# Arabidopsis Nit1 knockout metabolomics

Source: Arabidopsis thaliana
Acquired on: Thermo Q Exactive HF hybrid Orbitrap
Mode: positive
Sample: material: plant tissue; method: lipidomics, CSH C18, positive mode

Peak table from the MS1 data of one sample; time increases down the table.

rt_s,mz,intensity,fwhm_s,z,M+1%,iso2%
178,491.352,5.3e5,2,1,30,-
178,150.604,4.3e5,2,-,-,-
178,328.321,4.1e5,2,-,-,-
178,226.180,3.7e6,2,1,11,-
178,778.511,2.5e6,3,1,44,-
178,270.243,2.4e6,2,1,17,-
178,473.432,9.1e5,2,1,29,-
178,430.364,6.6e5,2,1,27,-
178,211.170,5.3e5,2,-,-,-
178,658.445,5.2e5,3,1,42,-
178,208.170,5.2e5,2,-,-,-
178,193.159,4.9e5,2,-,-,-
178,227.212,4.8e5,2,-,-,-
178,270.280,4.2e5,3,-,-,-
178,175.148,3.8e5,2,-,-,-
178,209.154,3.6e5,4,-,-,-
178,806.543,3.5e5,2,1,59,-
178,582.425,3.4e5,2,-,-,-
179,408.309,2.8e6,3,1,28,-
179,599.433,5.6e5,3,-,-,-
179,581.421,5.5e5,3,-,-,-
179,447.347,3.6e5,5,-,-,-
179,429.253,5.3e5,3,-,-,-
179,310.311,3.5e5,2,-,-,-
180,975.566,1.4e6,6,1,61,19
180,810.530,1.1e6,7,1,56,-
180,327.290,1.1e6,3,1,18,-
180,711.576,1.0e6,2,1,55,-
180,435.270,8.0e5,3,1,30,-
180,1161.332,7.2e5,1,3,190,-
180,466.375,6.4e5,2,1,20,-
180,827.493,6.0e5,4,-,-,-
180,991.562,5.9e5,4,1,62,-
180,986.607,5.6e5,3,1,59,-
180,970.611,5.4e5,4,1,59,-
180,455.335,5.4e5,2,-,-,-
180,611.468,5.4e5,3,1,32,-
180,497.240,3.6e5,3,-,-,-
180,128.294,3.5e5,2,-,-,-
180,383.257,3.4e5,2,-,-,-
180,362.327,3.8e6,3,1,23,-
180,801.478,1.9e6,4,1,43,14
180,599.410,1.7e6,2,-,-,-
180,796.521,1.2e6,2,1,53,19
180,792.519,1.1e6,3,1,42,-
180,575.266,7.7e5,2,-,-,-
180,773.549,4.3e5,2,-,-,-
180,284.295,9.4e5,2,1,20,-
181,550.360,1.8e6,7,-,-,-
181,214.080,1.2e6,18,-,-,-
181,555.315,1.1e6,7,-,-,-
181,829.507,9.0e5,4,1,49,-
181,815.493,1.6e6,3,1,47,13
181,830.457,1.4e6,3,1,53,-
181,845.504,1.1e6,2,1,42,-
181,799.464,6.8e5,2,1,56,-
181,544.364,5.5e5,2,1,40,-
181,840.548,4.1e5,2,1,50,-
182,779.515,5.4e5,5,-,-,-
182,196.620,5.0e5,3,-,-,-
182,973.551,1.3e6,3,1,61,-
182,846.463,1.1e6,2,1,49,-
182,841.506,3.4e5,2,-,-,-
183,827.493,1.6e6,4,1,37,-
183,968.595,3.8e5,3,1,58,-
183,1144.331,3.8e5,2,-,-,-
183,848.680,3.5e5,7,-,-,-
183,822.537,3.5e5,7,-,-,-
183,1060.849,1.0e6,9,-,-,-
183,1059.595,9.7e5,10,-,-,-
183,748.477,5.0e5,2,1,45,-
183,745.490,3.6e5,5,1,68,-
184,918.662,1.6e6,2,2,126,-
184,150.354,1.0e6,3,-,-,-
184,491.353,7.7e5,3,1,40,-
184,150.358,7.0e5,2,-,-,-
184,796.554,6.1e5,3,-,-,-
184,150.604,4.5e5,3,-,-,-
184,645.465,4.2e5,2,-,-,-
184,600.417,3.1e6,5,-,-,-
184,181.123,1.4e6,3,1,11,-
184,467.280,7.3e5,2,1,26,-
185,395.277,5.0e5,2,-,-,-
185,466.411,4.0e5,2,-,-,-
185,623.452,3.9e5,2,2,66,-
185,1060.097,3.2e6,9,2,72,-
185,1076.901,2.5e6,2,3,162,-
185,1082.573,5.0e5,2,3,134,-
185,1084.228,4.3e5,3,3,141,-
185,848.478,4.1e5,7,-,-,-
185,848.278,4.1e5,5,-,-,-
185,741.471,3.3e5,3,-,-,-
185,848.078,3.3e5,8,-,-,-
185,556.318,3.3e5,6,-,-,-
185,780.527,3.3e6,2,1,44,16
185,1059.846,2.3e6,8,2,126,-
185,854.555,7.6e5,4,1,39,-
185,478.411,6.5e5,3,1,29,-
185,551.363,5.9e5,6,1,14,-
185,422.384,4.9e5,2,-,-,-
